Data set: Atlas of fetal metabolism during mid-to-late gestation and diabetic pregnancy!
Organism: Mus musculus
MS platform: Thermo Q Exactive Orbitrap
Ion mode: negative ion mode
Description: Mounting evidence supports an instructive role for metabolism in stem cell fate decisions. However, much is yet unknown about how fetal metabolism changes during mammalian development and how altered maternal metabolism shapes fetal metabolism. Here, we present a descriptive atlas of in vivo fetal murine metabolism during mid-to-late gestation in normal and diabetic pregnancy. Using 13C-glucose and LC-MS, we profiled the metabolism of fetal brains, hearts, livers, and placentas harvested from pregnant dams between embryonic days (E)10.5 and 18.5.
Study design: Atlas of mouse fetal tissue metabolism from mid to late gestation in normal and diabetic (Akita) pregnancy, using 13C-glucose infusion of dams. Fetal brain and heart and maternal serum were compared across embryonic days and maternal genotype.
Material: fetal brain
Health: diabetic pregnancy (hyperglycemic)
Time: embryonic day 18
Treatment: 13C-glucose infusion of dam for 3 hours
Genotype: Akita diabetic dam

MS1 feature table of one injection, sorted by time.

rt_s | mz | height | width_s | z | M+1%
1094 | 802.7390 | 7.3e4 | 24 | - | -
1094 | 707.7668 | 7.3e4 | 20 | - | -
1094 | 877.7052 | 7.3e4 | 20 | - | -
1094 | 789.4010 | 7.3e4 | 17 | - | -
1094 | 124.0001 | 6.7e4 | 27 | - | -
1094 | 754.0802 | 6.6e4 | 20 | - | -
1094 | 696.7737 | 6.2e4 | 24 | - | -
1094 | 683.4377 | 5.9e4 | 17 | - | -
1094 | 178.9743 | 5.3e4 | 48 | - | -
1094 | 82.9732 | 5.2e4 | 20 | - | -
1094 | 866.7141 | 4.7e4 | 17 | - | -
1094 | 560.3148 | 4.4e4 | 20 | - | -
1094 | 855.7243 | 4.4e4 | 13 | - | -
1094 | 590.8138 | 4.3e4 | 24 | - | -
1094 | 950.6852 | 4.0e4 | 17 | - | -
1094 | 813.7313 | 3.9e4 | 17 | - | -
1094 | 719.2612 | 3.8e4 | 24 | 2 | 115
1094 | 100.9795 | 3.7e4 | 17 | - | -
1094 | 686.2753 | 3.5e4 | 20 | 2 | 72
1094 | 873.3759 | 3.4e4 | 17 | - | -
1094 | 655.2869 | 3.2e4 | 13 | - | -
1094 | 140.9322 | 3.2e4 | 20 | - | -
1094 | 644.7836 | 3.1e4 | 17 | - | -
1094 | 164.9768 | 3.1e4 | 24 | - | -
1094 | 164.9631 | 2.4e4 | 14 | - | -
1094 | 768.7348 | 2.4e4 | 20 | - | -
1094 | 439.8617 | 2.2e4 | 17 | - | -
1094 | 292.9083 | 2.2e4 | 48 | - | -
1094 | 792.2407 | 2.1e4 | 13 | - | -
1094 | 144.9927 | 2.1e4 | 27 | - | -
1094 | 156.1017 | 1.4e4 | 187 | - | -
1098 | 96.9868 | 2.0e5 | 27 | - | -
1098 | 200.9563 | 1.7e5 | 51 | - | -
1098 | 100.0002 | 1.6e5 | 31 | - | -
1098 | 277.9240 | 1.3e5 | 34 | - | -
1098 | 182.9873 | 1.3e5 | 21 | - | -
1098 | 526.8258 | 9.8e4 | 24 | - | -
1098 | 268.9239 | 9.1e4 | 30 | - | -
1098 | 182.9556 | 9.0e4 | 317 | - | -
1098 | 368.3828 | 8.4e4 | 27 | - | -
1098 | 401.3686 | 8.4e4 | 30 | - | -
1098 | 160.9635 | 7.7e4 | 41 | - | -
1098 | 237.9314 | 7.1e4 | 20 | - | -
1098 | 147.9614 | 6.8e4 | 24 | - | -
1098 | 246.9417 | 5.3e4 | 24 | - | -
1098 | 187.9542 | 5.0e4 | 24 | - | -
1098 | 613.2965 | 4.8e4 | 24 | 2 | 120
1098 | 143.0312 | 4.7e4 | 37 | - | -
1098 | 652.7887 | 4.7e4 | 27 | - | -
1098 | 732.0908 | 4.6e4 | 17 | - | -
1098 | 165.9721 | 4.3e4 | 27 | - | -
1098 | 767.4117 | 4.0e4 | 17 | - | -
1098 | 343.8956 | 3.9e4 | 34 | - | -
1098 | 99.0413 | 3.9e4 | 34 | - | -
1098 | 183.0239 | 3.6e4 | 24 | - | -
1098 | 838.0559 | 3.3e4 | 17 | - | -
1098 | 253.9266 | 3.2e4 | 27 | - | -
1098 | 389.8765 | 3.2e4 | 17 | - | -
1098 | 697.7655 | 3.2e4 | 17 | - | -
1098 | 674.7954 | 2.9e4 | 17 | - | -
1098 | 810.7275 | 2.6e4 | 17 | - | -
1098 | 204.9696 | 2.1e4 | 17 | - | -
1098 | 158.1256 | 1.8e4 | 307 | - | -
1098 | 131.9665 | 1.6e4 | 21 | - | -
1098 | 449.8595 | 1.5e4 | 17 | - | -
1098 | 958.6755 | 1.5e4 | 24 | - | -
1101 | 101.0107 | 1.8e5 | 21 | - | -
1101 | 134.9841 | 1.7e5 | 41 | - | -
1101 | 100.9734 | 1.6e5 | 21 | - | -
1101 | 123.0019 | 1.1e5 | 17 | - | -
1101 | 620.7818 | 1.0e5 | 14 | - | -
1101 | 183.0271 | 1.0e5 | 34 | - | -
1101 | 673.7636 | 9.2e4 | 14 | 1 | 25
1101 | 122.9821 | 8.1e4 | 27 | - | -
1101 | 693.7605 | 6.4e4 | 17 | 1 | 47
1101 | 356.9029 | 6.2e4 | 34 | - | -
1101 | 746.7455 | 5.7e4 | 24 | - | -
1101 | 779.7279 | 5.1e4 | 17 | - | -
1101 | 662.7730 | 4.5e4 | 17 | - | -
1101 | 122.9699 | 4.1e4 | 27 | - | -
1101 | 799.7250 | 4.1e4 | 14 | - | -
1101 | 185.0324 | 3.9e4 | 21 | - | -
1101 | 167.0123 | 3.7e4 | 21 | - | -
1101 | 81.9896 | 3.7e4 | 31 | - | -
1101 | 100.9909 | 3.3e4 | 27 | - | -
1101 | 852.7104 | 3.3e4 | 20 | - | -
1101 | 141.0210 | 3.3e4 | 21 | - | -
1101 | 84.9893 | 3.2e4 | 31 | - | -
1101 | 715.7524 | 3.1e4 | 27 | - | -
1101 | 122.9604 | 3.0e4 | 24 | - | -
1101 | 832.7093 | 3.0e4 | 17 | - | -
1101 | 122.9473 | 2.8e4 | 14 | - | -
1101 | 145.0196 | 2.8e4 | 24 | - | -
1101 | 114.9999 | 2.7e4 | 82 | - | -
1101 | 250.9391 | 2.7e4 | 14 | - | -
1101 | 140.9951 | 2.6e4 | 24 | - | -
1101 | 190.9538 | 2.5e4 | 17 | - | -
1101 | 144.9558 | 2.4e4 | 24 | - | -
1101 | 99.0049 | 2.3e4 | 37 | - | -
1101 | 905.6914 | 2.0e4 | 14 | - | -
1101 | 874.6997 | 1.9e4 | 27 | - | -
1105 | 408.8540 | 2.5e5 | 14 | - | -
1105 | 355.8720 | 2.2e5 | 14 | - | -
1105 | 840.6972 | 1.2e5 | 14 | - | -
1105 | 183.0295 | 1.1e5 | 55 | - | -
1105 | 100.9972 | 9.6e4 | 24 | - | -
1105 | 734.7328 | 8.9e4 | 14 | - | -
1105 | 587.7956 | 7.4e4 | 14 | - | -
1105 | 946.6612 | 7.0e4 | 10 | - | -
1105 | 726.7464 | 6.3e4 | 17 | 1 | 27
1105 | 567.7998 | 6.2e4 | 14 | - | -
1105 | 640.7775 | 5.4e4 | 17 | 1 | 37
1105 | 82.9733 | 4.8e4 | 38 | - | -
1105 | 189.0077 | 4.2e4 | 20 | - | -
1105 | 182.9002 | 4.1e4 | 17 | - | -
1105 | 185.0259 | 3.7e4 | 107 | - | -
1105 | 461.8363 | 3.6e4 | 14 | - | -
1105 | 100.9890 | 3.5e4 | 21 | - | -
1105 | 95.0036 | 2.4e4 | 145 | - | -
1105 | 229.0233 | 2.2e4 | 27 | - | -
1108 | 375.8680 | 1.9e5 | 14 | - | -
1108 | 456.8332 | 1.7e5 | 17 | - | -
1108 | 628.7691 | 1.7e5 | 14 | - | -
1108 | 522.8044 | 1.5e5 | 17 | - | -
1108 | 100.9878 | 8.8e4 | 21 | - | -
1108 | 562.7973 | 7.8e4 | 17 | - | -
1108 | 500.8235 | 6.7e4 | 14 | - | -
1108 | 116.0339 | 2.2e4 | 564 | - | -
1108 | 182.9802 | 2.2e4 | 21 | - | -
1112 | 288.8950 | 1.7e5 | 17 | - | -
1112 | 472.8069 | 1.1e5 | 14 | - | -
1112 | 187.9332 | 7.5e4 | 34 | - | -
1112 | 246.9032 | 6.5e4 | 21 | - | -
1112 | 328.8874 | 3.9e4 | 14 | - | -
1112 | 312.8749 | 3.4e4 | 14 | - | -
1112 | 146.9852 | 2.9e4 | 41 | - | -
1112 | 253.9051 | 2.7e4 | 14 | - | -
1112 | 282.9023 | 2.4e4 | 14 | - | -
1115 | 448.7886 | 2.4e5 | 14 | - | -
1115 | 366.8430 | 2.3e5 | 17 | - | -
1115 | 178.9328 | 7.6e4 | 38 | - | -
1115 | 388.8510 | 6.5e4 | 14 | - | -
1115 | 488.7809 | 6.0e4 | 14 | - | -
1115 | 328.8486 | 5.5e4 | 21 | - | -
1115 | 266.9130 | 3.7e4 | 17 | - | -
1115 | 368.8411 | 3.0e4 | 17 | - | -
1115 | 85.0030 | 1.5e4 | 14 | - | -
1118 | 304.8689 | 2.4e5 | 27 | - | -
1118 | 382.8170 | 1.6e5 | 24 | - | -
1118 | 464.7623 | 1.6e5 | 20 | - | -
1118 | 548.7447 | 6.8e4 | 14 | - | -
1118 | 426.8066 | 6.6e4 | 17 | - | -
1118 | 586.7003 | 5.6e4 | 17 | - | -
1118 | 466.7604 | 5.4e4 | 27 | - | -
1118 | 158.9489 | 5.3e4 | 34 | - | -
1118 | 306.8668 | 3.9e4 | 27 | - | -
1118 | 384.8148 | 3.1e4 | 34 | - | -
1118 | 566.7167 | 2.5e4 | 38 | - | -
1118 | 406.8228 | 2.0e4 | 21 | - | -
1118 | 366.8687 | 1.4e4 | 20 | - | -
1122 | 116.9532 | 1.3e5 | 14 | - | -
1122 | 182.9359 | 1.1e5 | 72 | - | -
1122 | 404.8246 | 1.1e5 | 27 | - | -
1122 | 116.9708 | 1.0e5 | 20 | - | -
1122 | 564.7183 | 7.8e4 | 24 | - | -
1122 | 244.9310 | 7.6e4 | 38 | - | -
1122 | 138.9220 | 5.0e4 | 27 | - | -
1122 | 504.7807 | 4.6e4 | 27 | - | -
1122 | 298.8755 | 4.1e4 | 31 | - | -
1122 | 400.7888 | 4.0e4 | 38 | - | -
1122 | 520.7281 | 3.7e4 | 21 | - | -
1122 | 602.6735 | 3.7e4 | 45 | - | -
1122 | 269.8797 | 3.5e4 | 31 | - | -
1122 | 138.9847 | 3.4e4 | 34 | - | -
1122 | 360.8352 | 3.2e4 | 27 | - | -
1122 | 664.6732 | 2.9e4 | 42 | - | -
1122 | 138.9350 | 2.8e4 | 21 | - | -
1122 | 182.9032 | 2.5e4 | 31 | - | -
1122 | 702.6290 | 2.4e4 | 45 | - | -
1122 | 526.7622 | 2.4e4 | 17 | - | -
1122 | 626.7179 | 2.0e4 | 41 | - | -
1125 | 116.9727 | 2.4e5 | 38 | - | -
1125 | 480.7362 | 1.6e5 | 48 | - | -
1125 | 398.7909 | 1.4e5 | 41 | - | -
1125 | 442.7808 | 1.1e5 | 27 | - | -
1125 | 161.9561 | 9.9e4 | 34 | - | -
1125 | 160.9252 | 9.0e4 | 31 | - | -
1125 | 160.9715 | 8.3e4 | 14 | - | -
1125 | 580.6926 | 8.0e4 | 45 | - | -
1125 | 344.8223 | 8.0e4 | 34 | - | -
1125 | 216.9298 | 5.8e4 | 41 | - | -
1125 | 100.9632 | 4.9e4 | 38 | - | -
1125 | 284.8848 | 4.7e4 | 31 | - | -
1125 | 618.6477 | 3.9e4 | 42 | - | -
1125 | 642.6923 | 3.6e4 | 48 | - | -
1125 | 582.6904 | 3.1e4 | 45 | - | -
1125 | 163.9355 | 2.8e4 | 31 | - | -
1125 | 244.8923 | 2.7e4 | 21 | - | -
1125 | 240.8951 | 2.7e4 | 20 | - | -
1125 | 742.6480 | 2.5e4 | 41 | - | -
1125 | 600.7015 | 2.5e4 | 31 | - | -
1125 | 114.9566 | 1.7e4 | 28 | - | -
1129 | 116.9430 | 1.9e5 | 14 | - | -
1129 | 458.7548 | 1.7e5 | 42 | - | -
1129 | 414.7648 | 1.6e5 | 45 | - | -
1129 | 238.8969 | 1.5e5 | 27 | - | -
1129 | 97.9824 | 1.3e5 | 38 | - | -
1129 | 256.8692 | 1.2e5 | 24 | - | -
1129 | 160.8936 | 1.0e5 | 34 | - | -
1129 | 72.9517 | 1.0e5 | 34 | - | -
1129 | 160.9693 | 1.0e5 | 24 | - | -
1129 | 422.7967 | 1.0e5 | 27 | - | -
1129 | 182.9910 | 9.2e4 | 65 | - | -
1129 | 174.9229 | 7.4e4 | 27 | - | -
1129 | 596.6664 | 7.0e4 | 52 | - | -
1129 | 498.7083 | 6.4e4 | 52 | - | -
1129 | 460.7526 | 6.2e4 | 34 | - | -
1129 | 116.9410 | 5.9e4 | 38 | - | -
1129 | 482.7344 | 5.7e4 | 42 | - | -
1129 | 159.9640 | 5.4e4 | 27 | - | -
1129 | 236.9007 | 5.2e4 | 24 | - | -
1129 | 116.9651 | 5.0e4 | 24 | - | -
1129 | 138.9573 | 4.4e4 | 34 | - | -
1129 | 116.9392 | 4.3e4 | 24 | - | -
1129 | 560.7086 | 4.2e4 | 31 | - | -
1129 | 141.9534 | 3.9e4 | 27 | - | -
1129 | 138.9823 | 3.8e4 | 41 | - | -
1129 | 598.6642 | 3.6e4 | 41 | - | -
1129 | 196.9247 | 3.4e4 | 34 | - | -
1129 | 184.9865 | 3.4e4 | 86 | - | -
1129 | 114.9788 | 3.3e4 | 27 | - | -
1129 | 718.6030 | 3.1e4 | 38 | - | -
1129 | 509.7309 | 2.9e4 | 38 | - | -
1129 | 144.9531 | 2.8e4 | 38 | - | -
1129 | 219.8813 | 2.6e4 | 17 | - | -
1129 | 182.8645 | 2.6e4 | 31 | - | -
1129 | 138.9901 | 2.5e4 | 21 | - | -
1129 | 644.6907 | 2.5e4 | 27 | - | -
1129 | 856.5149 | 2.4e4 | 35 | - | -
1129 | 210.8808 | 2.4e4 | 17 | - | -
1129 | 139.9922 | 2.4e4 | 24 | - | -
1129 | 118.9217 | 2.3e4 | 31 | - | -
1129 | 622.7087 | 2.3e4 | 31 | - | -
1129 | 240.8626 | 2.3e4 | 14 | - | -
1129 | 224.9212 | 2.1e4 | 24 | - | -
1129 | 125.0030 | 2.0e4 | 24 | - | -
1129 | 139.9560 | 2.0e4 | 20 | - | -
1129 | 280.8495 | 1.9e4 | 17 | - | -
1129 | 544.7345 | 1.8e4 | 45 | - | -
1129 | 160.9193 | 1.7e4 | 24 | - | -
1129 | 234.9025 | 1.5e4 | 24 | - | -
1132 | 115.9741 | 1.7e5 | 31 | - | -
1132 | 177.9302 | 1.7e5 | 27 | - | -
1132 | 496.7102 | 1.5e5 | 55 | - | -
1132 | 141.9722 | 1.5e5 | 38 | - | -
1132 | 222.9229 | 1.4e5 | 38 | - | -
1132 | 242.8942 | 1.3e5 | 31 | - | -
1132 | 376.7702 | 1.3e5 | 31 | - | -
1132 | 382.8428 | 1.1e5 | 27 | - | -
1132 | 520.7544 | 1.1e5 | 45 | - | -
1132 | 194.9481 | 1.1e5 | 66 | - | -
1132 | 360.8610 | 1.0e5 | 24 | - | -
1132 | 240.8566 | 9.9e4 | 24 | - | -
1132 | 400.8145 | 9.2e4 | 24 | - | -
1132 | 430.7383 | 8.4e4 | 52 | - | -
1132 | 202.9169 | 7.7e4 | 45 | - | -
1132 | 98.9472 | 7.3e4 | 21 | - | -
1132 | 150.9581 | 7.0e4 | 48 | - | -
1132 | 658.6660 | 6.6e4 | 41 | - | -
1132 | 416.7629 | 6.6e4 | 38 | - | -
1132 | 285.8533 | 6.4e4 | 27 | - | -
1132 | 636.6846 | 6.3e4 | 41 | - | -
1132 | 620.7105 | 6.1e4 | 52 | - | -
1132 | 301.8272 | 6.0e4 | 24 | - | -
1132 | 498.7727 | 5.7e4 | 24 | - | -
1132 | 522.7525 | 5.5e4 | 31 | - | -
1132 | 674.6396 | 5.1e4 | 45 | - | -
1132 | 203.9072 | 4.9e4 | 27 | - | -
1132 | 376.8090 | 4.4e4 | 31 | - | -
1132 | 680.6482 | 4.1e4 | 41 | - | -
1132 | 179.9095 | 4.1e4 | 31 | - | -
1132 | 119.0003 | 3.8e4 | 31 | - | -
1132 | 97.9635 | 3.8e4 | 34 | - | -
1132 | 508.7320 | 3.7e4 | 31 | - | -
1132 | 106.9924 | 3.5e4 | 34 | - | -
1132 | 620.6459 | 3.5e4 | 28 | - | -
1132 | 158.9104 | 3.3e4 | 20 | - | -
1132 | 314.8502 | 3.3e4 | 69 | - | -
1132 | 184.9885 | 3.1e4 | 51 | - | -
1132 | 184.9514 | 3.0e4 | 138 | - | -
1132 | 598.7284 | 2.9e4 | 24 | - | -
1132 | 636.6205 | 2.8e4 | 31 | - | -
1132 | 121.9654 | 2.7e4 | 17 | - | -
1132 | 118.9420 | 2.7e4 | 20 | - | -
1132 | 536.7018 | 2.6e4 | 45 | - | -
1132 | 500.7711 | 2.6e4 | 21 | - | -
1132 | 758.6221 | 2.6e4 | 38 | - | -
1132 | 365.9656 | 2.4e4 | 28 | - | -
1132 | 85.0104 | 2.4e4 | 31 | - | -
1132 | 734.5772 | 2.4e4 | 48 | - | -
1132 | 222.0198 | 2.3e4 | 86 | - | -
1132 | 179.9283 | 2.3e4 | 24 | - | -
1132 | 194.9358 | 2.2e4 | 38 | - | -
1132 | 190.8907 | 1.9e4 | 20 | - | -
1132 | 604.7365 | 1.4e4 | 34 | - | -
1135 | 116.9543 | 1.7e5 | 42 | - | -
1135 | 116.9625 | 1.6e5 | 38 | - | -
1135 | 536.7283 | 1.4e5 | 52 | - | -
1135 | 474.7285 | 1.3e5 | 45 | - | -
1135 | 172.9159 | 1.1e5 | 93 | - | -
1135 | 134.9687 | 9.7e4 | 34 | - | -
1135 | 232.9043 | 9.6e4 | 45 | - | -
1135 | 161.0037 | 9.4e4 | 17 | - | -
1135 | 159.0051 | 8.9e4 | 38 | - | -
1135 | 72.9853 | 8.9e4 | 17 | - | -
1135 | 116.9754 | 7.9e4 | 24 | - | -
1135 | 156.9382 | 7.3e4 | 93 | - | -
1135 | 160.9413 | 7.3e4 | 34 | - | -
1135 | 512.6839 | 6.9e4 | 55 | - | -
1135 | 198.9339 | 6.5e4 | 27 | - | -
1135 | 574.6840 | 6.1e4 | 48 | - | -
1135 | 198.9802 | 6.0e4 | 24 | - | -
1135 | 538.7264 | 5.8e4 | 38 | - | -
1135 | 476.7264 | 5.8e4 | 55 | - | -
1135 | 176.9377 | 5.7e4 | 31 | - | -
1135 | 154.9346 | 5.0e4 | 27 | - | -
1135 | 266.0101 | 4.9e4 | 93 | - | -
1135 | 154.9646 | 4.7e4 | 24 | - | -
1135 | 542.7365 | 4.6e4 | 42 | - | -
1135 | 236.9590 | 4.4e4 | 21 | - | -
1135 | 115.0152 | 4.4e4 | 31 | - | -
1135 | 182.9959 | 4.3e4 | 28 | - | -
1135 | 202.9004 | 4.0e4 | 24 | - | -
1135 | 514.6817 | 3.8e4 | 55 | - | -
1135 | 340.8126 | 3.7e4 | 24 | - | -
1135 | 432.7364 | 3.6e4 | 55 | - | -
1135 | 154.9207 | 3.6e4 | 17 | - | -
1135 | 220.9720 | 3.4e4 | 27 | - | -
1135 | 638.6827 | 3.3e4 | 31 | - | -
1135 | 578.6864 | 3.3e4 | 28 | - | -
1135 | 220.8499 | 3.3e4 | 21 | - | -
1135 | 660.6646 | 3.3e4 | 41 | - | -
1135 | 182.9092 | 3.2e4 | 27 | - | -
1135 | 634.6215 | 3.0e4 | 48 | - | -
1135 | 74.9725 | 3.0e4 | 31 | - | -
1135 | 130.9738 | 3.0e4 | 45 | - | -
1135 | 392.7831 | 3.0e4 | 27 | - | -
1135 | 340.8291 | 2.8e4 | 69 | - | -
1135 | 118.9909 | 2.7e4 | 62 | - | -
1135 | 276.8943 | 2.6e4 | 69 | - | -
1135 | 796.5786 | 2.5e4 | 24 | - | -
1135 | 224.8825 | 2.4e4 | 24 | - | -
1135 | 698.6202 | 2.4e4 | 24 | - | -
1135 | 362.8591 | 2.3e4 | 17 | - | -
1135 | 712.5956 | 2.3e4 | 35 | - | -
1135 | 95.9740 | 2.2e4 | 20 | - | -
1135 | 517.7180 | 2.2e4 | 38 | - | -
1135 | 118.9703 | 1.9e4 | 21 | - | -
1135 | 160.9599 | 1.7e4 | 21 | - | -
1135 | 736.6404 | 1.7e4 | 41 | - | -
1139 | 72.9612 | 8.4e4 | 34 | - | -
1139 | 161.0011 | 7.6e4 | 38 | - | -
1139 | 72.9845 | 7.4e4 | 38 | - | -
1139 | 198.8284 | 6.7e4 | 34 | - | -
1139 | 72.9749 | 6.6e4 | 17 | - | -
1139 | 198.9771 | 5.0e4 | 34 | - | -
1139 | 696.6217 | 3.9e4 | 38 | - | -
1139 | 150.9457 | 3.8e4 | 38 | - | -
1139 | 236.9546 | 3.4e4 | 28 | - | -
1139 | 238.8841 | 2.7e4 | 72 | - | -
1139 | 566.6967 | 1.9e4 | 45 | - | -
1139 | 158.9359 | 1.8e4 | 86 | - | -
1139 | 834.5328 | 1.8e4 | 38 | - | -
1139 | 756.5593 | 1.7e4 | 38 | - | -
1142 | 116.9908 | 2.4e5 | 27 | - | -
1142 | 558.7099 | 7.6e4 | 42 | 1 | 38
1142 | 184.9344 | 4.2e4 | 14 | - | -
1142 | 612.6396 | 3.6e4 | 55 | - | -
1142 | 134.9241 | 2.6e4 | 52 | - | -
1142 | 872.4881 | 1.8e4 | 17 | - | -
1142 | 628.6651 | 1.8e4 | 17 | - | -
1146 | 116.9664 | 5.8e4 | 28 | - | -
1146 | 576.6825 | 3.4e4 | 31 | - | -
1146 | 720.6657 | 2.8e4 | 38 | - | -
1146 | 220.9274 | 2.1e4 | 38 | - | -
1146 | 516.7192 | 1.6e4 | 41 | - | -
1149 | 182.9558 | 8.2e4 | 117 | - | -
1149 | 91.0298 | 2.4e4 | 97 | - | -
1149 | 577.6877 | 2.2e4 | 42 | - | -
1149 | 182.9982 | 1.9e4 | 55 | - | -
1153 | 72.9709 | 2.2e4 | 55 | - | -
1160 | 120.9709 | 2.0e5 | 494 | - | -
1163 | 178.9021 | 1.6e4 | 174 | - | -
1167 | 243.9799 | 3.7e4 | 397 | - | -
1167 | 396.7950 | 1.9e4 | 42 | - | -
1170 | 116.9929 | 5.2e4 | 20 | - | -
1173 | 182.9547 | 7.5e4 | 167 | - | -
1173 | 95.0034 | 2.3e4 | 97 | - | -
1173 | 470.7601 | 1.9e4 | 38 | - | -
1173 | 182.9812 | 1.7e4 | 27 | - | -
